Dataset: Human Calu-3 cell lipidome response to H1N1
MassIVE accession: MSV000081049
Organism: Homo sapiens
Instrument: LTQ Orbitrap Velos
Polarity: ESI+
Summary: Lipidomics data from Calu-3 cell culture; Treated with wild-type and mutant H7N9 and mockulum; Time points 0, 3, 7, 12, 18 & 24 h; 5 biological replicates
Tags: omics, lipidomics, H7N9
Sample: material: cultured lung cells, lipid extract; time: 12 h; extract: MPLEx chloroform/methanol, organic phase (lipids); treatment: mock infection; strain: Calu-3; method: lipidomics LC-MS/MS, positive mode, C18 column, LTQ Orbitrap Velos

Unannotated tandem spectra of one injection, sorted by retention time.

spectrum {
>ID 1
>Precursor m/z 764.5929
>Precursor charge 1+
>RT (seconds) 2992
Mass Int.
183.989 0.10
579.569 0.08
623.532 1.00
666.515 0.37
706.554 0.19
}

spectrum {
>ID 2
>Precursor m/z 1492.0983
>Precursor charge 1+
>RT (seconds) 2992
Mass Int.
706.600 0.35
708.701 0.48
732.573 0.91
733.637 0.71
734.666 0.37
759.615 0.71
760.709 1.00
783.718 0.53
784.578 0.63
785.743 0.40
}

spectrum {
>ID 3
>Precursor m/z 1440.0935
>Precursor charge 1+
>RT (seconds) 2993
Mass Int.
706.603 0.78
707.605 0.91
708.591 0.17
720.624 0.12
721.658 0.13
732.654 0.86
733.628 1.00
734.599 0.21
746.637 0.12
747.623 0.17
}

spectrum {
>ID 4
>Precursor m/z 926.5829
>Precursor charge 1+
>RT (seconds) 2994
Mass Int.
341.221 0.30
481.291 0.41
602.763 0.38
644.584 0.22
665.834 0.25
666.486 1.00
732.692 0.85
783.780 0.23
883.343 0.26
908.523 0.51
}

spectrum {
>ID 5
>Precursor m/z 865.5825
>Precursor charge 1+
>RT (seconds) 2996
Mass Int.
619.388 0.54
648.797 0.46
779.519 0.21
792.739 0.48
820.902 0.77
823.480 1.00
850.094 0.28
}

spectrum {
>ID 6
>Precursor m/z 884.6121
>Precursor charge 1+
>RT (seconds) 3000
Mass Int.
208.101 0.52
246.212 0.42
382.320 0.88
546.020 0.57
591.367 0.66
701.592 0.49
797.416 0.60
808.628 0.63
817.086 1.00
825.514 0.81
}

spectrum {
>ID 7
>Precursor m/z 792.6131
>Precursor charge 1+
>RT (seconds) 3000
Mass Int.
146.982 0.16
184.073 1.00
185.076 0.06
587.503 0.05
609.487 0.14
733.470 0.02
}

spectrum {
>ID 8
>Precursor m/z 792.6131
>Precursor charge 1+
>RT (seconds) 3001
Mass Int.
184.013 0.17
575.427 0.08
605.532 0.06
607.623 0.17
609.573 0.18
651.635 0.10
694.553 0.20
733.509 1.00
734.633 0.14
774.614 0.08
}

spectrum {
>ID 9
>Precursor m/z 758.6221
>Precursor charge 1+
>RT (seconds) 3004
Mass Int.
125.000 0.02
184.073 1.00
185.077 0.11
186.078 0.04
264.268 0.13
520.507 0.03
}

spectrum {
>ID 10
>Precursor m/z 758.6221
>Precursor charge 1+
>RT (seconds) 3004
Mass Int.
183.990 1.00
185.058 0.14
186.097 0.04
496.541 0.03
503.198 0.03
538.663 0.02
682.730 0.12
698.668 0.03
699.636 0.06
700.659 0.14
}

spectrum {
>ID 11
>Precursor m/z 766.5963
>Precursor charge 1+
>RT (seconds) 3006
Mass Int.
184.049 1.00
185.111 0.12
669.683 0.11
708.349 0.07
749.709 0.06
}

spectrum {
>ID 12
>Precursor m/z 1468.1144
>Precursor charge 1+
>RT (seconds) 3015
Mass Int.
125.000 0.04
184.073 1.00
185.077 0.20
186.077 0.10
}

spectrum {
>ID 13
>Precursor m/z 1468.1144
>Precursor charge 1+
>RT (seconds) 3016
Mass Int.
732.630 0.34
733.647 0.77
734.621 1.00
735.613 0.67
736.625 0.25
747.669 0.11
748.664 0.14
749.656 0.07
917.743 0.06
1409.103 0.06
}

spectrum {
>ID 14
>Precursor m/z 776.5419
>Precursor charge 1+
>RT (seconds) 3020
Mass Int.
184.062 0.41
494.438 0.11
506.179 0.14
540.096 0.13
591.574 1.00
635.597 0.15
639.761 0.09
678.611 0.54
717.384 0.10
759.692 0.09
}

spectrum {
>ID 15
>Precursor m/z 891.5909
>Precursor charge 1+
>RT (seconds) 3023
Mass Int.
472.298 0.53
524.299 0.74
579.065 0.15
708.607 0.61
831.372 0.82
836.479 1.00
856.816 0.59
874.481 0.99
}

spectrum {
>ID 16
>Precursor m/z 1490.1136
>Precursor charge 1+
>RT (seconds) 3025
Mass Int.
732.642 1.00
733.630 0.12
746.635 0.15
756.691 0.11
757.629 0.12
758.666 1.00
772.641 0.14
915.708 0.06
941.782 0.05
1431.240 0.06
}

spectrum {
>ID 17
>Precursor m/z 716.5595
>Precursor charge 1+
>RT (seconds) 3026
Mass Int.
183.980 1.00
654.156 0.02
716.559 0.30
}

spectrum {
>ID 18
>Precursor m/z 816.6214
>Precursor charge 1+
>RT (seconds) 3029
Mass Int.
184.060 1.00
478.383 0.06
631.616 0.31
633.622 0.10
675.638 0.09
718.645 0.40
756.508 0.18
757.661 0.34
758.502 0.09
798.667 0.30
}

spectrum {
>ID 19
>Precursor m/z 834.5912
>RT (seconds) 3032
Mass Int.
184.051 1.00
185.022 0.09
221.942 0.08
378.251 0.07
551.375 0.04
627.607 0.06
703.605 0.06
736.618 0.07
764.450 0.04
816.528 0.04
}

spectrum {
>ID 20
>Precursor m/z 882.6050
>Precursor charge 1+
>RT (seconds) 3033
Mass Int.
184.118 0.14
283.320 0.49
504.513 0.13
731.538 0.14
741.618 0.12
822.555 1.00
823.703 0.35
824.827 0.19
864.885 0.30
865.699 0.22
}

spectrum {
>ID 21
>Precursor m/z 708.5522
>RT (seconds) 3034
Mass Int.
184.073 1.00
185.077 0.32
186.077 0.19
}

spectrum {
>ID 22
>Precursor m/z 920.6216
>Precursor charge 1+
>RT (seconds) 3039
Mass Int.
508.381 0.49
523.686 0.71
625.538 0.57
735.522 0.61
821.673 0.56
822.631 0.40
829.886 0.70
879.531 0.48
902.194 1.00
903.043 0.54
}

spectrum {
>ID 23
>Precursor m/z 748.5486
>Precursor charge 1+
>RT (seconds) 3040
Mass Int.
183.991 0.80
185.164 0.08
198.090 0.10
379.465 0.08
563.674 1.00
565.679 0.15
650.659 0.27
688.743 0.12
689.439 0.22
731.583 0.15
}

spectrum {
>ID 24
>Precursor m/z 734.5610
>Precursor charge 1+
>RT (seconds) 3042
Mass Int.
184.049 1.00
185.015 0.32
186.033 0.13
482.443 0.05
}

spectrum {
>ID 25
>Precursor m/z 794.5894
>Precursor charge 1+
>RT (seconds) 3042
Mass Int.
184.123 0.04
185.122 0.06
479.301 0.07
512.298 0.07
542.385 0.05
611.615 1.00
612.726 0.16
614.740 0.12
696.643 0.20
735.563 0.18
}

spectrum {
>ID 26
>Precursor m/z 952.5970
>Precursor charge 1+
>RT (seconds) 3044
Mass Int.
610.842 0.09
628.798 0.06
670.499 0.06
692.476 1.00
758.651 0.69
787.349 0.06
855.312 0.07
934.640 0.16
935.656 0.09
943.200 0.06
}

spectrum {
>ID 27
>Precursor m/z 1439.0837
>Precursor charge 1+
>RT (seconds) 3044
Mass Int.
705.589 0.18
706.575 1.00
707.563 0.43
720.627 0.13
732.569 0.96
733.581 0.69
746.619 0.16
915.602 0.22
916.734 0.32
917.671 0.13
}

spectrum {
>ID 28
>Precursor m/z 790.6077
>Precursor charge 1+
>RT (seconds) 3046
Mass Int.
184.066 1.00
524.462 0.13
526.476 0.04
605.777 0.23
640.553 0.04
649.593 0.10
692.614 0.47
755.528 0.04
772.557 0.05
773.681 0.05
}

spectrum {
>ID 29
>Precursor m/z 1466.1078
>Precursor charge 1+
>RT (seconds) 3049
Mass Int.
706.580 0.06
707.573 0.06
732.600 0.78
733.582 1.00
734.583 0.21
746.585 0.14
747.646 0.13
758.590 0.06
759.604 0.09
916.667 0.06
}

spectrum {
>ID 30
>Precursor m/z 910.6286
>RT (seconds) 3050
Mass Int.
262.166 0.13
283.216 0.22
390.146 0.19
650.727 0.23
651.718 0.43
727.683 0.27
851.647 1.00
852.587 0.58
884.853 0.20
893.671 0.31
}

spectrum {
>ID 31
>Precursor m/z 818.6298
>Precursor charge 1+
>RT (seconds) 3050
Mass Int.
184.078 0.38
538.199 0.19
633.643 0.13
635.712 0.30
759.375 1.00
760.218 0.17
761.442 0.14
787.494 0.13
801.829 0.40
810.703 0.19
}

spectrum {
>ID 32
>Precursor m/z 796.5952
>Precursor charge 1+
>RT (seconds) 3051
Mass Int.
183.995 0.55
198.079 0.05
361.284 0.05
589.562 0.03
612.569 0.02
613.468 0.38
614.445 0.04
737.497 1.00
778.613 0.06
796.596 0.07
}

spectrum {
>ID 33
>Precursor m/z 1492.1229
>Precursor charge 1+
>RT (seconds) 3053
Mass Int.
732.606 0.80
733.605 0.91
734.611 0.20
746.622 0.12
747.622 0.15
758.653 0.85
759.622 1.00
760.607 0.24
772.636 0.11
773.619 0.15
}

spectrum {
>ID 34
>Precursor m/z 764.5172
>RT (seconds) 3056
Mass Int.
183.959 0.20
579.453 0.02
623.523 1.00
666.481 0.20
705.535 0.04
}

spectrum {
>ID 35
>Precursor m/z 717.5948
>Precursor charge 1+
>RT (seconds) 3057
Mass Int.
184.102 1.00
185.072 0.34
271.055 0.07
377.305 0.08
467.705 0.13
535.748 0.05
555.620 0.09
595.417 0.05
675.703 0.23
699.650 0.16
}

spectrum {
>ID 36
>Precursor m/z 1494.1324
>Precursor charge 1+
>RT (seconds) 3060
Mass Int.
732.615 0.43
733.637 0.92
734.639 0.87
735.631 0.44
736.641 0.36
758.641 0.58
759.651 0.91
760.651 1.00
761.637 0.52
774.701 0.17
}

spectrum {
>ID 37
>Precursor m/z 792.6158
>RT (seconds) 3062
Mass Int.
183.994 1.00
185.105 0.05
607.617 0.07
612.693 0.05
620.779 0.03
651.592 0.04
665.468 0.05
694.668 0.18
705.454 0.04
733.696 0.12
}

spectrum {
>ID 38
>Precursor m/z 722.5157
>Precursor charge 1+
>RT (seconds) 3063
Mass Int.
184.009 0.17
185.020 0.04
359.259 0.27
361.355 0.02
362.281 0.08
364.240 1.00
597.532 0.04
598.565 0.11
704.559 0.17
}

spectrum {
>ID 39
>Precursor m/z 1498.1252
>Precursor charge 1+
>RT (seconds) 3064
Mass Int.
716.746 0.06
732.612 0.52
740.617 0.27
746.551 0.13
758.622 0.30
766.629 1.00
772.667 0.09
780.707 0.10
782.721 0.06
915.728 0.05
}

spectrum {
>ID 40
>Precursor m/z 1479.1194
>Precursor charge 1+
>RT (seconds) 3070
Mass Int.
720.630 0.71
721.614 0.74
722.678 0.15
734.663 0.12
735.541 0.08
758.619 0.86
759.606 1.00
760.653 0.17
772.743 0.10
773.691 0.13
}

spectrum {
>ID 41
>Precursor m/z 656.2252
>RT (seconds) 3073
Mass Int.
241.175 0.11
252.265 0.08
263.156 0.08
369.409 1.00
370.252 0.24
371.445 0.39
423.424 0.15
581.411 0.16
611.554 0.09
652.213 0.10
}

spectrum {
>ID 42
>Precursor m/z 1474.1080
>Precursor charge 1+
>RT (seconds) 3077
Mass Int.
714.548 0.14
715.569 0.17
716.557 1.00
730.596 0.08
732.542 0.10
742.555 0.11
758.578 0.80
759.646 0.16
772.560 0.15
941.719 0.12
}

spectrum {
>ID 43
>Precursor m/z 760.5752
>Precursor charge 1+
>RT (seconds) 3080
Mass Int.
184.036 1.00
185.038 0.27
186.044 0.11
}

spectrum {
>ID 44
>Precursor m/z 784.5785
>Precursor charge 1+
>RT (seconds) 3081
Mass Int.
184.017 1.00
184.969 0.13
437.371 0.02
501.282 0.04
503.039 0.03
522.406 0.04
656.961 0.05
661.454 0.07
725.592 0.10
}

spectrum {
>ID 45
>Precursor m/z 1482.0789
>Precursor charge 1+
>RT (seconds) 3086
Mass Int.
125.000 0.03
184.073 1.00
185.077 0.14
186.078 0.06
899.151 0.03
1090.077 0.03
1188.525 0.03
1243.902 0.03
1297.516 0.11
1301.109 0.03
}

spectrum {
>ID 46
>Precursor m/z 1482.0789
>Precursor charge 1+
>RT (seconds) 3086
Mass Int.
720.621 0.38
721.736 0.64
722.645 0.69
723.735 0.26
758.681 0.23
759.717 0.81
760.701 1.00
761.829 0.39
774.721 0.24
1422.120 0.21
}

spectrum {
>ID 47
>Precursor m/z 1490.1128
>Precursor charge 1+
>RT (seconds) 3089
Mass Int.
732.609 0.85
746.660 0.13
758.610 1.00
759.610 0.02
772.689 0.12
915.809 0.04
941.801 0.07
1431.229 0.06
}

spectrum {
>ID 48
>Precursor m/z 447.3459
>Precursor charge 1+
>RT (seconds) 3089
Mass Int.
289.042 1.00
388.199 0.06
392.007 0.04
429.409 0.03
431.156 0.25
431.830 0.15
}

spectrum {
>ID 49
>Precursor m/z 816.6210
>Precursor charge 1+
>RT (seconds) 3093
Mass Int.
184.078 0.14
532.291 0.06
603.639 0.08
631.669 0.99
675.556 0.60
718.592 1.00
756.599 0.08
757.690 0.44
784.878 0.04
798.858 0.05
}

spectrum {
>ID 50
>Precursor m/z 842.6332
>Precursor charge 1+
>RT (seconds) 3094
Mass Int.
184.083 1.00
464.357 0.12
556.324 0.07
657.907 0.15
728.464 0.09
755.672 0.10
772.753 0.07
783.790 0.08
784.520 0.08
824.431 0.24
}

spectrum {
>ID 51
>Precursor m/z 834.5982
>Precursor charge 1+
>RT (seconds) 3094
Mass Int.
183.988 1.00
184.873 0.03
572.437 0.04
575.595 0.05
649.641 0.08
747.422 0.07
759.730 0.03
}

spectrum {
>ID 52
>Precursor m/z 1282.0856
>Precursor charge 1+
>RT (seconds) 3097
Mass Int.
673.180 0.34
701.067 1.00
701.930 0.02
760.550 0.03
969.667 0.03
1032.815 0.03
1264.946 0.92
}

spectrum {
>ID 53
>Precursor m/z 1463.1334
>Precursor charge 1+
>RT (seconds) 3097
Mass Int.
704.625 0.44
705.656 0.49
706.635 0.62
732.633 0.49
758.652 1.00
759.634 0.35
760.646 0.11
772.737 0.17
941.787 0.23
942.764 0.20
}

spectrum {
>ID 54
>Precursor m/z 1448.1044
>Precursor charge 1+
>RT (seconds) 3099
Mass Int.
690.596 0.83
691.374 0.03
704.698 0.13
716.692 0.03
758.639 1.00
772.667 0.13
873.755 0.04
941.752 0.09
1389.221 0.07
}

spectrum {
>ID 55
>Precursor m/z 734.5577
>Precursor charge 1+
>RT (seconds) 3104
Mass Int.
184.047 1.00
185.049 0.20
186.149 0.18
301.103 0.10
353.926 0.03
436.196 0.03
}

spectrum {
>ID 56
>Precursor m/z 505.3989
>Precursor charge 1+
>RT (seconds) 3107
Mass Int.
109.950 0.25
112.150 0.25
124.839 0.22
149.047 0.32
166.084 0.21
184.072 1.00
266.284 0.40
267.287 0.59
299.287 0.24
446.274 0.64
}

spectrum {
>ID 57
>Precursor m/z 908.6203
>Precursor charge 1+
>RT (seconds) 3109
Mass Int.
429.322 0.12
504.342 0.11
617.454 0.11
626.565 0.12
647.802 0.29
648.626 0.10
782.693 0.10
848.519 1.00
849.897 0.29
890.723 0.44
}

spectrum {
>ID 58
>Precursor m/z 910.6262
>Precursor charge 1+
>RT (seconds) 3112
Mass Int.
502.368 0.48
504.422 0.25
561.809 0.10
627.384 0.13
628.329 0.31
629.861 0.17
630.512 0.11
675.289 0.15
850.470 1.00
892.766 0.16
}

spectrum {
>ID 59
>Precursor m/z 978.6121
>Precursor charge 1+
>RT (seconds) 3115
Mass Int.
591.434 0.09
679.510 0.20
695.618 0.39
717.478 0.23
824.060 0.57
959.611 1.00
968.671 0.11
}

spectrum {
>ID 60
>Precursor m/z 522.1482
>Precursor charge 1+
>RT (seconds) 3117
Mass Int.
149.045 0.59
167.055 0.15
184.073 0.16
221.084 0.12
281.051 0.72
299.061 1.00
341.017 0.07
344.976 0.28
359.028 0.13
415.036 0.25
}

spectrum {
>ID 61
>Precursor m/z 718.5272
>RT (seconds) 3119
Mass Int.
184.040 1.00
185.066 0.30
282.260 0.32
379.041 0.64
397.189 0.23
451.264 0.33
506.357 0.28
577.458 0.21
655.693 0.25
675.658 0.15
}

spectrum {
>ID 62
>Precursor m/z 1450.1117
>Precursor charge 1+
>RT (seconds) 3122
Mass Int.
690.618 0.85
691.610 0.76
692.701 0.12
704.587 0.11
705.698 0.12
758.676 0.89
759.657 1.00
760.639 0.22
772.766 0.12
773.671 0.16
}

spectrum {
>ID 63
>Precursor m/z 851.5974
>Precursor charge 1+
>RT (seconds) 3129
Mass Int.
525.452 0.39
666.647 0.91
729.488 0.48
730.228 0.59
753.646 1.00
764.481 0.45
791.569 0.27
792.711 0.29
829.814 0.31
833.559 0.38
}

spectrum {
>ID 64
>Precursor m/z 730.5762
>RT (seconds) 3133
Mass Int.
184.008 0.92
352.245 0.07
476.302 0.08
584.607 0.04
606.617 0.17
607.717 0.06
670.202 0.07
671.465 0.09
713.205 0.12
730.581 1.00
}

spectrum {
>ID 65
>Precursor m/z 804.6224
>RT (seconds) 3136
Mass Int.
184.097 0.29
343.143 0.22
399.433 0.14
503.287 0.18
621.637 0.54
658.509 0.26
664.214 0.14
706.522 0.14
745.551 0.72
761.523 1.00
}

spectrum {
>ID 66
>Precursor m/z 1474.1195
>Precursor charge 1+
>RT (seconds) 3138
Mass Int.
690.583 0.73
704.574 0.11
716.615 0.23
730.654 0.03
758.642 0.20
772.769 0.03
784.638 1.00
798.632 0.15
967.730 0.09
1415.174 0.06
}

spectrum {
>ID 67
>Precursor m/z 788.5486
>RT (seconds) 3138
Mass Int.
184.133 0.16
185.165 0.06
186.139 0.06
603.598 0.89
604.359 0.03
647.575 1.00
665.699 0.09
690.595 0.06
729.646 0.07
745.563 0.84
}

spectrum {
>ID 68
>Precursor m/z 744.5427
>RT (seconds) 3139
Mass Int.
184.036 0.63
185.061 0.08
480.392 0.02
601.603 0.09
602.554 0.24
603.592 1.00
684.665 0.03
685.719 0.02
707.971 0.02
}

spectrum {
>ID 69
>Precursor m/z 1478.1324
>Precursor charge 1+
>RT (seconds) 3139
Mass Int.
692.598 1.00
693.628 0.88
694.588 0.22
732.663 0.29
746.607 0.47
758.619 0.16
784.604 0.66
785.607 0.99
786.662 0.26
799.718 0.18
}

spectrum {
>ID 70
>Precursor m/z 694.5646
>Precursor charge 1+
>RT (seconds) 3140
Mass Int.
125.000 0.02
184.073 1.00
185.077 0.28
186.077 0.13
}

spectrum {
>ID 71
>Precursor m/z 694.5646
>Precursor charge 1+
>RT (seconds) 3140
Mass Int.
184.016 1.00
327.278 0.21
345.243 0.31
354.403 0.19
373.274 0.43
374.244 0.84
631.615 0.26
649.724 0.21
650.734 0.84
651.698 0.42
}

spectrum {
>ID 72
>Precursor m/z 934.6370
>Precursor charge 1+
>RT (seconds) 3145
Mass Int.
390.140 0.07
611.539 0.06
734.102 0.12
848.794 0.08
870.878 0.08
875.846 0.10
878.597 0.37
879.585 1.00
916.684 0.07
917.552 0.15
}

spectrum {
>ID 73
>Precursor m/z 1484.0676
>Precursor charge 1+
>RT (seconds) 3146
Mass Int.
601.527 1.00
692.557 0.19
693.668 0.17
716.611 0.04
742.519 0.76
768.743 0.06
790.625 0.13
791.679 0.12
792.662 0.12
793.774 0.04
}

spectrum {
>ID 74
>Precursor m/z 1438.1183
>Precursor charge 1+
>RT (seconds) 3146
Mass Int.
690.675 0.17
691.698 0.16
692.660 1.00
706.677 0.12
746.640 0.87
747.637 0.18
748.661 0.05
760.753 0.17
929.745 0.15
1379.182 0.06
}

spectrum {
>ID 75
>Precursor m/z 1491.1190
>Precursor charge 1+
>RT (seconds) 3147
Mass Int.
706.625 0.05
732.623 0.13
733.633 0.14
746.637 1.00
758.634 0.13
759.648 0.18
760.659 0.19
784.632 0.05
785.732 0.08
929.676 0.07
}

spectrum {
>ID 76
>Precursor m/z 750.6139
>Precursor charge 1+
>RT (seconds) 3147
Mass Int.
125.000 0.03
184.073 1.00
185.077 0.30
186.077 0.32
187.081 0.07
652.481 0.04
}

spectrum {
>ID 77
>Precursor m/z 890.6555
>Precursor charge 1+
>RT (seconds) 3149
Mass Int.
490.577 0.19
548.634 0.16
601.798 0.17
705.739 0.40
707.547 0.21
808.957 0.14
831.721 1.00
833.553 0.16
854.725 0.15
872.760 0.66
}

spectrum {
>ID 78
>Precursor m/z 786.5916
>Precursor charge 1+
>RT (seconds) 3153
Mass Int.
184.007 1.00
185.030 0.29
186.033 0.11
}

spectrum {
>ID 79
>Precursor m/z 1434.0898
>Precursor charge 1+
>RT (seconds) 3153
Mass Int.
692.678 0.89
706.653 0.13
716.584 0.64
717.623 0.93
718.573 0.34
730.730 0.10
731.754 0.09
742.607 1.00
743.565 0.09
1375.252 0.11
}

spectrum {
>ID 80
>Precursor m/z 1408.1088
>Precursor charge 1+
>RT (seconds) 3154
Mass Int.
690.663 0.03
691.807 0.05
692.643 1.00
706.641 0.13
716.603 0.69
717.647 0.06
730.751 0.14
875.794 0.05
899.811 0.08
1349.082 0.05
}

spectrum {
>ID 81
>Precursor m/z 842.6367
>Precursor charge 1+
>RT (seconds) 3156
Mass Int.
184.170 1.00
572.123 0.15
618.092 0.19
655.707 0.21
657.070 0.14
657.737 0.54
701.654 0.14
783.749 0.23
824.792 0.27
842.626 0.50
}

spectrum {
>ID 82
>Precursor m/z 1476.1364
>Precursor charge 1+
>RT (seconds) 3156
Mass Int.
692.635 1.00
706.746 0.10
716.592 0.09
717.722 0.09
758.587 0.09
759.681 0.09
784.667 0.87
785.650 0.10
798.713 0.20
967.810 0.14
}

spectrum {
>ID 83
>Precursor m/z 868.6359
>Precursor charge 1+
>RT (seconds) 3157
Mass Int.
184.088 1.00
306.071 0.12
478.420 0.17
490.377 0.24
505.398 0.24
556.679 0.15
588.420 0.19
601.584 0.17
612.256 0.35
808.604 0.69
}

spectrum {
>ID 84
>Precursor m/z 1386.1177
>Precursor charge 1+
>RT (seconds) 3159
Mass Int.
692.661 0.82
693.650 1.00
694.613 0.25
706.673 0.14
707.655 0.15
708.699 0.04
875.704 0.06
876.732 0.09
877.737 0.03
1326.236 0.03
}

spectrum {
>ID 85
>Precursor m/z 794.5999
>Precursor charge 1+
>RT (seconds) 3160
Mass Int.
184.028 1.00
185.024 0.24
186.052 0.12
611.698 0.17
653.735 0.10
696.586 0.03
735.593 0.83
}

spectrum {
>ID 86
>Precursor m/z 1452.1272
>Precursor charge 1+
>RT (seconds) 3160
Mass Int.
692.660 1.00
693.632 0.94
694.612 0.20
706.660 0.14
758.660 0.69
759.658 0.83
760.652 0.19
772.668 0.16
773.658 0.16
942.722 0.15
}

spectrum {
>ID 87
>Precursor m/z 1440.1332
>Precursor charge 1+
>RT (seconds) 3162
Mass Int.
692.646 0.91
693.643 1.00
694.625 0.19
706.614 0.11
746.610 0.60
747.623 0.80
748.623 0.16
760.616 0.13
761.626 0.15
930.720 0.12
}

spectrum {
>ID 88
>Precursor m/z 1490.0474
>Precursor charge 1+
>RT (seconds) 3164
Mass Int.
601.581 1.00
602.626 0.83
718.674 0.68
732.614 0.97
742.536 0.96
743.642 0.93
748.577 0.95
749.638 0.74
758.667 0.85
772.617 0.62
}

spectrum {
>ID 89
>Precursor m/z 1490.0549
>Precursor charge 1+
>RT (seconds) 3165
Mass Int.
601.561 0.90
716.676 0.57
717.600 0.68
732.629 0.49
742.598 0.84
748.593 0.67
758.611 0.69
772.620 1.00
773.644 0.89
784.676 0.45
}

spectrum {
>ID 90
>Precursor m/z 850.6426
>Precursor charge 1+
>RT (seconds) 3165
Mass Int.
184.156 0.16
568.321 0.19
661.573 0.17
667.609 1.00
709.647 0.85
752.617 0.31
791.827 0.58
797.639 0.13
807.361 0.13
845.642 0.17
}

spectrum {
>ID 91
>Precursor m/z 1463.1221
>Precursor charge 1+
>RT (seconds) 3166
Mass Int.
692.644 1.00
706.639 0.14
716.626 0.25
717.648 0.27
718.719 0.19
746.671 0.31
747.657 0.31
772.630 0.80
786.670 0.16
955.842 0.10
}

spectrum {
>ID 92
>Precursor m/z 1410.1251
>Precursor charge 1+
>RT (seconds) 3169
Mass Int.
692.640 1.00
693.654 0.70
694.669 0.16
706.701 0.13
707.681 0.09
716.646 0.42
717.641 0.57
718.651 0.47
731.655 0.10
732.630 0.09
}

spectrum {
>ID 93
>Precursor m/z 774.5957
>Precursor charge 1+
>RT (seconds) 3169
Mass Int.
184.022 1.00
185.073 0.24
186.077 0.14
676.482 0.03
}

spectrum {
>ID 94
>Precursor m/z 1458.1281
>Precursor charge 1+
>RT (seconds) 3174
Mass Int.
691.708 0.04
692.635 1.00
706.723 0.11
716.761 0.04
742.717 0.10
766.617 0.80
767.666 0.05
780.627 0.17
949.661 0.10
1399.188 0.05
}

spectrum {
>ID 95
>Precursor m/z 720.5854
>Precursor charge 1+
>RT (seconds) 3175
Mass Int.
183.985 1.00
185.085 0.21
186.026 0.08
509.470 0.02
}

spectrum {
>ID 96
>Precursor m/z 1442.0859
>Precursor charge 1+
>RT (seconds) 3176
Mass Int.
184.073 1.00
185.076 0.15
186.076 0.10
403.086 0.04
671.816 0.04
692.387 0.05
1099.056 0.04
1245.674 0.05
1297.380 0.12
1298.573 0.10
}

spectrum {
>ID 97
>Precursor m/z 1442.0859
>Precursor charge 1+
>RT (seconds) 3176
Mass Int.
692.601 0.38
693.712 1.00
694.679 0.97
695.577 0.39
696.795 0.16
746.700 0.19
747.654 0.79
748.652 0.83
749.779 0.34
931.651 0.22
}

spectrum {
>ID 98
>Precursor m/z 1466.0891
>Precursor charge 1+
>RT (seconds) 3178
Mass Int.
692.657 0.91
693.633 1.00
694.658 0.23
718.641 0.36
719.651 0.36
747.642 0.24
772.638 0.52
773.678 0.81
774.730 0.21
787.713 0.22
}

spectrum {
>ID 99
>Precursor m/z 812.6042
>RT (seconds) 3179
Mass Int.
184.007 1.00
185.091 0.14
207.996 0.31
393.126 0.21
605.652 0.41
627.611 0.17
714.718 0.41
725.462 0.35
753.648 0.27
812.599 0.14
}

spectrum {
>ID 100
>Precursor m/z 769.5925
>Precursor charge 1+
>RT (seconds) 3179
Mass Int.
184.027 1.00
185.063 0.17
186.152 0.05
187.149 0.06
491.579 0.05
588.385 0.05
671.533 0.21
710.616 0.37
751.735 0.05
769.581 0.19
}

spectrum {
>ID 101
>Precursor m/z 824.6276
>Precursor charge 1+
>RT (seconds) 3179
Mass Int.
184.037 0.35
363.376 0.13
440.312 0.35
488.342 0.15
639.802 0.39
644.627 0.23
752.614 0.15
765.618 0.11
816.299 0.13
824.623 1.00
}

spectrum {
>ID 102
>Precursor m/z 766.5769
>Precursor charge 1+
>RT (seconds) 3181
Mass Int.
184.022 1.00
480.461 0.02
526.367 0.12
625.570 0.89
668.518 0.08
}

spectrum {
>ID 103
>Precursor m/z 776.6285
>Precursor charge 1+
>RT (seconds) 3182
Mass Int.
184.073 1.00
185.077 0.22
186.077 0.21
187.081 0.03
385.273 0.04
386.277 0.08
387.281 0.05
}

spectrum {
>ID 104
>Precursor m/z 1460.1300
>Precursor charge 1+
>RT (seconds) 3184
Mass Int.
692.658 0.99
693.658 1.00
694.655 0.16
718.670 0.49
742.612 0.54
743.661 0.12
766.672 0.56
767.656 0.74
768.650 0.28
781.688 0.14
}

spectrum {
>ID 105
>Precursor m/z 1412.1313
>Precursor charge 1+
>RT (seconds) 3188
Mass Int.
692.643 0.82
693.641 0.92
694.659 0.23
706.682 0.13
707.622 0.14
718.642 0.84
719.630 1.00
720.634 0.25
732.638 0.14
733.667 0.16
}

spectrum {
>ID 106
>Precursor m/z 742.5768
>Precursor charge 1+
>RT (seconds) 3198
Mass Int.
184.034 0.14
558.550 0.05
681.829 0.14
682.555 1.00
683.347 0.03
}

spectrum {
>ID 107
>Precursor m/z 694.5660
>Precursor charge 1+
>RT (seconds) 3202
Mass Int.
125.000 0.03
184.073 1.00
185.077 0.28
186.077 0.12
}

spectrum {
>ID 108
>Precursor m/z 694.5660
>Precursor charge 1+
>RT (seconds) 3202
Mass Int.
273.277 0.11
327.328 0.24
337.306 0.26
373.725 0.24
375.313 0.28
453.349 0.18
570.588 1.00
}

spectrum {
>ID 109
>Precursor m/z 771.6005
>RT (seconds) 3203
Mass Int.
184.037 1.00
185.150 0.41
186.161 0.24
630.810 0.04
673.669 0.03
728.622 0.09
753.955 0.02
}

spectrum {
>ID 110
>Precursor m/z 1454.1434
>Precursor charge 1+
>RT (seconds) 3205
Mass Int.
718.693 0.86
719.668 1.00
720.649 0.21
733.701 0.12
734.665 0.52
735.647 0.60
736.654 0.13
748.740 0.11
749.682 0.15
918.741 0.10
}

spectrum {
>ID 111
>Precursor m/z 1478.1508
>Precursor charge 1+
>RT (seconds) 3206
Mass Int.
718.573 0.71
719.567 0.32
734.654 1.00
735.620 0.70
742.633 0.65
743.672 0.70
744.640 0.82
758.642 0.31
759.660 0.29
760.628 0.27
}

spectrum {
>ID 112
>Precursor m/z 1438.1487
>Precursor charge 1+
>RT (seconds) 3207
Mass Int.
718.597 0.71
719.647 1.00
720.628 0.29
732.625 0.13
733.660 0.16
734.657 0.08
901.758 0.05
902.669 0.09
903.691 0.04
1378.286 0.03
}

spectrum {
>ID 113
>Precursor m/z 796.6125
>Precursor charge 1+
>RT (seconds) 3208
Mass Int.
184.014 1.00
185.068 0.27
185.978 0.09
540.342 0.03
613.625 0.03
655.602 0.04
673.608 0.02
737.649 0.05
753.525 0.18
}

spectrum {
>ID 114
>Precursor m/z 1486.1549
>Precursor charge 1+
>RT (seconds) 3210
Mass Int.
718.603 0.88
732.636 0.13
742.681 0.07
744.715 0.08
767.801 0.05
768.637 1.00
782.676 0.15
901.667 0.07
951.739 0.07
1427.203 0.07
}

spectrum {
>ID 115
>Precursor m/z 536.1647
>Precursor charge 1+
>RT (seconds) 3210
Mass Int.
149.045 0.64
167.055 0.16
221.084 0.13
223.064 0.11
281.051 0.72
299.061 1.00
341.018 0.09
344.976 0.31
359.028 0.16
415.037 0.34
}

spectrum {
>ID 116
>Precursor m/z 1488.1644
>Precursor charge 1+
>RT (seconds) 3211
Mass Int.
718.670 0.79
719.647 0.83
720.644 0.18
732.651 0.12
744.652 0.22
768.672 0.83
769.651 1.00
770.658 0.24
782.661 0.12
783.693 0.16
}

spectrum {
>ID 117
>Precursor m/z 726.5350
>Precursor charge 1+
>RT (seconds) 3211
Mass Int.
361.401 0.43
362.348 0.74
365.298 1.00
366.422 0.80
484.514 0.13
487.476 0.09
667.382 0.54
706.696 0.16
707.716 0.12
708.855 0.34
}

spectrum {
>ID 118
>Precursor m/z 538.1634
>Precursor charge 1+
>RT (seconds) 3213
Mass Int.
149.045 0.93
281.051 0.66
282.051 0.28
283.048 0.68
299.061 0.88
300.062 0.40
301.059 1.00
346.973 0.31
361.026 0.22
417.034 0.86
}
